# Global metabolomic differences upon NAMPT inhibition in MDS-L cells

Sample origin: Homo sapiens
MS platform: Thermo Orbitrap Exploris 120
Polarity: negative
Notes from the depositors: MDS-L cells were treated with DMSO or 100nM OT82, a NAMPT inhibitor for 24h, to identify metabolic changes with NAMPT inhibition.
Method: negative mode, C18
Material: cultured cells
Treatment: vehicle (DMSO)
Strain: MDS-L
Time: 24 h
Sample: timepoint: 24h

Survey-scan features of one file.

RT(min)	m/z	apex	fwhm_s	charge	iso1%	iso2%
3.15	227.056	3.3e4	3	-	-	-
3.15	249.985	3.3e4	5	-	-	-
3.15	275.114	3.3e4	9	-	-	-
3.15	363.252	2.3e5	2	1	22	-
3.15	755.641	7.7e4	2	1	61	-
3.15	339.207	7.2e4	2	-	-	-
3.15	521.334	5.3e4	1	-	-	-
3.15	443.356	4.1e4	2	-	-	-
3.15	317.124	3.4e4	5	-	-	-
3.15	172.958	3.1e4	4	-	-	-
3.15	158.911	2.8e4	2	-	-	-
3.16	485.271	8.9e4	5	-	-	-
3.16	301.129	4.5e4	16	-	-	-
3.16	818.592	4.4e4	8	-	-	-
3.16	116.951	4.4e4	5	-	-	-
3.16	285.098	3.5e4	8	-	-	-
3.16	222.121	3.3e4	4	-	-	-
3.16	293.080	3.1e4	8	-	-	-
3.16	83.025	1.8e5	1	-	-	-
3.16	169.834	1.3e5	31	-	-	-
3.16	223.020	5.8e4	9	-	-	-
3.16	317.161	5.1e4	4	-	-	-
3.16	421.166	4.8e4	2	-	-	-
3.16	320.190	4.2e4	13	-	-	-
3.16	253.217	4.2e4	5	-	-	-
3.16	155.035	4.0e4	5	-	-	-
3.16	171.030	3.9e4	2	-	-	-
3.16	755.527	3.1e4	3	-	-	-
3.16	121.039	3.0e4	5	-	-	-
3.16	512.290	3.0e4	2	-	-	-
3.17	171.832	7.2e4	3	-	-	-
3.17	596.348	5.9e4	8	-	-	-
3.17	459.351	4.6e4	5	-	-	-
3.17	217.108	3.7e4	2	-	-	-
3.17	166.023	3.0e4	1	-	-	-
3.17	369.268	3.0e4	2	-	-	-
3.17	299.114	3.0e4	6	-	-	-
3.17	478.390	9.1e4	15	-	-	-
3.17	354.204	4.8e4	3	-	-	-
3.17	677.449	4.4e4	12	-	-	-
3.17	889.580	3.7e4	4	-	-	-
3.17	116.905	3.6e4	5	-	-	-
3.17	111.045	3.6e4	3	-	-	-
3.17	220.968	3.0e4	3	-	-	-
3.17	464.375	3.0e4	4	-	-	-
3.17	143.108	3.0e4	8	-	-	-
3.18	590.339	5.0e4	6	-	-	-
3.18	248.973	4.9e4	15	-	-	-
3.18	173.118	4.5e4	4	-	-	-
3.18	180.957	2.9e4	1	-	-	-
3.18	745.502	5.9e4	10	-	-	-
3.18	373.297	4.5e4	8	-	-	-
3.18	316.779	3.6e4	1	-	-	-
3.18	84.009	3.1e4	7	-	-	-
3.18	258.864	3.0e4	4	-	-	-
3.19	213.113	3.5e4	4	-	-	-
3.19	392.317	5.9e4	9	-	-	-
3.19	539.326	4.2e4	4	-	-	-
3.19	185.045	4.0e4	1	-	-	-
3.20	127.001	3.0e5	5	-	-	-
3.20	345.155	3.2e4	4	-	-	-
3.20	338.761	2.8e4	2	-	-	-
3.20	654.462	5.4e4	5	-	-	-
3.20	395.293	3.1e4	5	-	-	-
3.20	347.094	3.1e4	4	-	-	-
3.20	117.020	2.9e4	5	-	-	-
3.21	241.996	4.0e4	3	-	-	-
3.21	185.045	3.8e4	2	-	-	-
3.21	207.012	3.6e4	9	-	-	-
3.21	158.912	3.5e4	8	-	-	-
3.21	731.436	3.5e4	6	-	-	-
3.21	417.322	1.0e5	3	-	-	-
3.21	393.278	5.9e4	3	-	-	-
3.21	249.078	3.6e4	5	-	-	-
3.21	162.866	3.5e4	3	-	-	-
3.21	155.071	3.3e4	5	-	-	-
3.22	75.009	4.6e4	10	-	-	-
3.22	171.832	4.0e4	4	-	-	-
3.22	202.906	3.8e4	2	-	-	-
3.22	149.945	3.6e4	8	-	-	-
3.22	272.971	3.3e4	2	-	-	-
3.22	317.124	2.9e4	3	-	-	-
3.22	137.987	5.0e4	14	-	-	-
3.22	253.217	3.6e4	12	-	-	-
3.22	71.014	3.4e4	6	-	-	-
3.22	116.945	3.3e4	14	-	-	-
3.22	749.532	3.3e4	17	-	-	-
3.22	116.913	3.1e4	5	-	-	-
3.23	80.002	4.7e4	4	-	-	-
3.23	135.043	3.7e4	8	-	-	-
3.23	249.985	3.9e4	6	-	-	-
3.23	165.056	3.7e4	3	-	-	-
3.23	99.926	2.6e5	2	-	-	-
3.23	579.357	4.4e4	11	-	-	-
3.23	655.457	3.5e4	5	-	-	-
3.23	173.829	3.4e4	2	-	-	-
3.23	303.108	3.3e4	3	-	-	-
3.23	789.548	2.9e4	6	-	-	-
3.23	215.129	2.9e4	5	-	-	-
3.23	454.346	2.8e4	4	-	-	-
3.23	705.571	2.8e4	4	-	-	-
3.24	307.264	7.5e4	4	-	-	-
3.24	316.779	3.4e4	1	-	-	-
3.24	299.044	3.2e4	8	-	-	-
3.24	759.508	3.1e4	9	-	-	-
3.24	203.074	3.0e4	2	-	-	-
3.24	147.959	2.0e5	215	-	-	-
3.24	180.957	3.6e4	3	-	-	-
3.24	185.045	3.5e4	3	-	-	-
3.25	311.981	4.2e4	17	-	-	-
3.25	168.034	3.9e4	3	-	-	-
3.25	469.284	3.3e4	6	-	-	-
3.25	479.394	3.5e4	5	-	-	-
3.26	747.516	3.4e4	4	-	-	-
3.26	73.030	2.9e4	10	-	-	-
3.26	594.220	2.8e4	11	-	-	-
3.26	313.078	6.2e4	2	-	-	-
3.26	215.860	2.9e4	2	-	-	-
3.26	165.041	2.9e4	2	-	-	-
3.27	612.385	4.1e4	8	-	-	-
3.27	162.866	3.5e4	4	-	-	-
3.27	239.060	3.5e4	6	-	-	-
3.27	79.018	3.3e4	2	-	-	-
3.27	87.045	3.2e4	4	-	-	-
3.27	249.153	3.1e4	4	-	-	-
3.27	231.051	4.1e4	17	-	-	-
3.27	487.268	3.9e4	5	-	-	-
3.27	128.933	3.5e4	6	-	-	-
3.27	395.390	3.3e4	8	-	-	-
3.27	137.024	3.2e4	2	-	-	-
3.28	351.252	3.5e4	3	-	-	-
3.28	156.001	2.9e4	6	-	-	-
3.28	536.406	4.2e4	2	-	-	-
3.28	242.176	4.0e4	6	-	-	-
3.28	513.355	3.9e4	5	-	-	-
3.28	599.544	8.8e4	3	-	-	-
3.28	128.942	4.6e4	11	-	-	-
3.28	116.964	3.9e4	9	-	-	-
3.28	223.798	3.3e4	15	-	-	-
3.29	270.252	8.9e4	3	-	-	-
3.29	157.872	6.1e4	9	-	-	-
3.29	259.865	2.8e4	4	-	-	-
3.30	450.297	3.5e4	2	-	-	-
3.30	687.578	2.8e4	2	-	-	-
3.30	171.831	4.0e4	5	-	-	-
3.30	199.170	3.6e4	15	-	-	-
3.30	884.538	2.9e4	2	-	-	-
3.31	243.160	2.9e4	5	-	-	-
3.32	257.140	4.1e4	8	-	-	-
3.32	158.912	3.5e4	3	-	-	-
3.32	655.456	3.4e4	2	-	-	-
3.32	169.087	3.4e4	2	-	-	-
3.32	134.047	3.0e4	3	-	-	-
3.32	180.034	1.5e5	20	-	-	-
3.32	110.976	1.0e5	44	-	-	-
3.32	276.054	3.6e4	7	-	-	-
3.32	285.134	3.4e4	4	-	-	-
3.32	116.964	3.1e4	8	-	-	-
3.32	118.016	9.7e4	6	-	-	-
3.32	403.307	6.7e4	2	-	-	-
3.32	121.944	6.2e4	9	-	-	-
3.32	571.326	5.3e4	2	-	-	-
3.32	272.971	4.3e4	3	-	-	-
3.32	345.028	4.2e4	3	-	-	-
3.32	731.436	3.6e4	1	-	-	-
3.32	199.098	3.6e4	9	-	-	-
3.32	303.109	3.3e4	3	-	-	-
3.32	397.254	3.1e4	2	-	-	-
3.32	247.082	2.9e4	3	-	-	-
3.33	653.459	7.2e4	2	-	-	-
3.33	98.025	3.9e4	2	-	-	-
3.33	155.035	3.5e4	5	-	-	-
3.33	231.051	3.3e4	5	-	-	-
3.33	257.176	3.2e4	3	-	-	-
3.33	122.024	3.0e4	12	-	-	-
3.33	393.278	2.9e5	3	1	26	41
3.33	99.045	3.7e4	12	-	-	-
3.34	83.025	1.6e5	1	-	-	-
3.34	162.866	3.0e4	5	-	-	-
3.34	317.124	3.5e4	6	-	-	-
3.34	116.909	3.2e4	2	-	-	-
3.34	570.331	3.0e4	5	-	-	-
3.34	121.039	2.9e4	11	-	-	-
3.35	171.030	3.8e4	10	-	-	-
3.35	96.009	3.1e4	8	-	-	-
3.35	221.067	3.4e4	4	-	-	-
3.35	207.106	3.1e4	5	-	-	-
3.36	185.045	3.8e4	3	-	-	-
3.36	99.926	2.8e5	6	-	-	-
3.36	333.280	7.9e4	2	-	-	-
3.36	155.071	4.2e4	7	-	-	-
3.36	116.951	3.2e4	12	-	-	-
3.37	201.906	2.5e5	43	-	-	-
3.37	118.970	9.0e4	21	-	-	-
3.37	446.170	6.2e4	8	-	-	-
3.37	241.996	4.9e4	9	-	-	-
3.37	207.012	4.5e4	3	-	-	-
3.37	116.912	3.7e4	5	-	-	-
3.37	395.293	3.6e4	7	-	-	-
3.37	551.363	3.5e4	6	-	-	-
